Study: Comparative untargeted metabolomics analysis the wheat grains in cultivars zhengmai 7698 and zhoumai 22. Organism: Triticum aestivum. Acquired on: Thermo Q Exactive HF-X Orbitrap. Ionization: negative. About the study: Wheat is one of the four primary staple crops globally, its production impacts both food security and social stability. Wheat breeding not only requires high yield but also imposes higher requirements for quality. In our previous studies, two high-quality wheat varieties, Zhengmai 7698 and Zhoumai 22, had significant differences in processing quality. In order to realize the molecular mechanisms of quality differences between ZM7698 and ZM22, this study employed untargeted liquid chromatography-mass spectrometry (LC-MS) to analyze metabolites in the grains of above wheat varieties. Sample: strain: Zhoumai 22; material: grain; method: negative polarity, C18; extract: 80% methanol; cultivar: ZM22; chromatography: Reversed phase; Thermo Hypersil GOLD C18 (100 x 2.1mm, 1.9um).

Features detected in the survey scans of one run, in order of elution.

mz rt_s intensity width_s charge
279.2327 540 2.1e8 5 1
629.3155 540 1.4e7 5 1
253.0926 540 1.1e7 5 1
435.2103 540 1.1e7 6 1
293.1791 541 3.6e8 5 1
515.3222 541 6.9e7 5 1
699.3810 541 2.9e7 5 1
653.3754 541 2.5e7 4 1
490.2935 541 2.0e7 5 1
507.2725 541 1.2e8 5 1
361.1665 541 2.8e7 5 1
110.9745 541 1.2e7 4 -
826.5609 542 1.2e8 34 1
575.2600 542 1.7e7 5 1
452.2783 546 1.9e7 5 1
894.5481 546 1.4e7 21 1
767.5428 546 1.2e7 34 -
526.3149 547 1.6e7 5 1
271.2278 548 1.6e7 4 1
433.2358 548 1.5e7 6 1
368.2803 550 3.5e7 6 1
701.3093 550 1.2e7 9 1
1219.6364 550 1.4e7 6 1
1345.8909 550 1.2e7 6 1
564.3306 551 1.2e9 6 1
504.3096 551 6.0e8 6 1
632.3182 551 9.6e7 8 1
1083.6625 551 7.0e7 5 1
112.9845 551 3.5e7 2 -
1151.6498 551 2.2e7 5 1
554.3019 551 1.0e7 7 1
595.2888 552 9.7e7 5 1
110.9745 552 2.1e7 7 -
223.0279 552 1.0e7 8 -
700.3057 553 3.3e7 9 -
768.2932 553 1.7e7 9 1
836.2805 554 1.2e7 10 1
112.9846 555 4.1e7 4 -
339.2327 556 1.0e7 4 1
507.2726 557 4.3e8 6 1
575.2602 557 4.6e7 6 1
643.2479 557 1.4e7 5 1
452.2783 559 1.6e8 5 1
399.2750 559 3.8e7 5 1
520.2655 559 2.5e7 5 1
110.9745 560 3.5e7 13 -
608.3184 560 1.1e7 6 1
540.3307 561 9.0e7 6 1
433.2359 561 6.8e7 6 1
480.3095 561 3.8e7 6 1
255.2327 561 2.7e7 7 1
537.3280 561 2.5e7 5 1
501.2237 561 1.1e7 6 1
821.5429 562 2.0e7 15 1
301.2172 563 1.0e7 5 1
112.9844 563 5.0e7 4 -
271.2279 567 1.4e8 5 1
112.9844 567 5.4e7 8 -
399.2750 567 2.7e7 5 1
339.2150 567 2.5e7 5 1
277.2171 568 2.2e8 4 1
345.2045 568 6.5e7 5 1
413.1921 568 1.7e7 5 1
227.2012 568 1.6e7 4 1
481.1795 568 1.4e7 5 1
549.1670 568 1.3e7 5 1
110.9745 569 1.6e7 6 -
483.2727 570 4.5e7 6 1
381.3373 571 1.3e7 12 -
112.9845 572 4.9e7 4 -
478.2938 572 2.4e7 5 1
555.2842 572 1.5e7 6 1
566.3462 573 2.6e7 5 1
563.3434 574 1.3e7 5 1
281.2484 574 1.0e7 7 1
540.3307 575 6.5e8 6 1
480.3094 575 3.6e8 6 1
608.3182 575 6.7e7 6 1
1035.6631 575 3.0e7 4 1
676.3057 575 2.9e7 7 1
744.2934 575 1.6e7 8 1
1103.6500 575 1.1e7 4 1
255.2327 576 3.4e7 6 1
378.3012 576 1.5e7 5 1
812.2807 576 1.1e7 8 1
112.9845 577 4.0e7 2 -
453.2646 577 2.5e7 5 1
339.1997 577 1.2e7 9 1
939.6054 577 4.1e7 19 1
985.6105 578 7.4e7 19 1
571.2889 582 7.7e7 6 1
112.9845 582 4.6e7 2 -
483.2140 586 2.5e7 5 1
415.2255 586 1.4e8 6 1
551.2603 586 3.4e7 4 1
279.2328 586 2.5e7 8 1
619.2478 586 1.2e7 4 1
301.2172 588 7.4e7 5 1
253.2171 589 7.8e7 5 1
327.2328 589 7.3e7 5 1
566.3463 589 5.6e7 7 1
506.3249 589 2.8e7 7 1
255.2327 589 1.8e7 8 1
483.2728 590 5.2e8 6 1
375.2751 590 1.1e8 4 1
392.3170 590 6.0e7 5 1
409.2360 590 3.9e7 6 1
343.2852 590 2.8e7 5 1
426.3013 590 1.7e7 4 1
770.6151 590 1.2e7 9 1
365.2461 590 1.0e7 5 1
714.5084 590 1.8e8 8 1
478.2939 590 6.8e7 5 1
859.5345 590 3.8e7 13 1
473.3272 590 1.6e7 5 1
724.8729 590 1.4e7 15 1
509.2883 590 1.2e7 5 1
976.7374 590 1.2e7 15 -
381.2316 590 1.1e7 5 1
745.5031 590 1.0e7 9 1
833.5193 591 1.6e8 49 1
110.9745 591 7.2e7 10 1
835.5324 591 7.6e7 31 1
303.2329 593 1.6e8 5 1
116.9273 593 1.1e7 13 -
285.2434 593 1.1e7 5 1
384.9353 594 4.7e7 21 1
452.9227 594 4.1e7 20 1
520.9101 594 3.9e7 19 -
588.8977 594 3.5e7 18 1
656.8854 594 2.1e7 18 -
115.9195 594 1.6e7 8 -
241.2170 595 3.9e7 4 1
485.2825 596 1.7e8 6 1
115.9195 596 1.6e7 24 -
619.1703 597 1.4e7 10 1
687.1576 597 1.0e7 3 1
551.1827 598 2.3e7 9 1
279.2328 599 2.4e9 5 1
325.2383 599 3.1e7 5 1
559.4729 599 1.5e7 3 1
785.4177 599 1.4e7 7 1
347.2202 600 3.0e8 6 1
581.4552 600 8.9e7 5 1
415.2078 600 6.9e7 6 1
649.4428 600 4.8e7 5 1
483.1951 600 3.8e7 8 1
951.6648 600 1.2e7 5 1
842.6729 600 1.0e7 6 1
883.6776 600 1.0e7 5 1
738.5085 600 9.0e7 15 1
717.4303 600 2.8e7 6 1
799.5585 600 1.0e7 18 1
712.4928 600 1.0e7 27 1
441.3009 601 3.3e7 4 1
581.5263 602 2.0e7 22 -
597.3048 604 1.2e7 7 1
112.9845 605 5.4e7 4 -
435.2516 608 1.1e7 6 1
901.5065 611 1.5e7 19 1
509.2884 612 4.0e7 7 1
489.2776 614 1.4e7 7 1
283.1104 614 1.0e7 7 1
112.9845 617 5.3e7 3 -
520.9102 617 3.2e7 16 1
588.8979 617 2.8e7 16 1
656.8855 617 1.6e7 15 1
724.8731 617 1.1e7 15 -
299.2591 619 1.6e7 5 1
391.2084 622 3.3e7 6 1
459.1955 622 2.8e7 6 1
595.1694 622 1.0e7 9 1
255.2328 622 2.8e8 5 1
323.2203 622 1.5e8 6 1
431.3894 622 6.7e7 8 1
533.4552 622 3.9e7 5 1
527.1824 622 2.1e7 8 1
601.4430 622 1.5e7 5 1
669.4293 622 1.3e7 5 1
680.6202 622 1.1e7 7 1
737.4175 622 1.1e7 5 1
130.9431 623 1.2e7 13 -
391.2255 625 8.7e7 7 1
459.2131 625 1.7e7 6 1
112.9844 626 5.9e7 11 -
180.9723 628 2.4e7 111 -
831.5037 628 1.8e7 28 1
473.2826 630 9.5e7 6 1
112.9844 632 5.6e7 4 -
740.5199 632 2.7e7 48 1
568.3620 632 1.1e7 7 1
553.1985 634 1.8e7 6 1
621.1859 634 1.1e7 8 -
281.2485 635 2.4e8 5 1
349.2359 635 8.9e7 5 1
417.2234 635 2.4e7 5 1
485.2108 635 2.1e7 6 1
585.4866 635 1.0e7 4 1
824.5455 638 1.4e7 17 1
112.9844 640 5.5e7 7 -
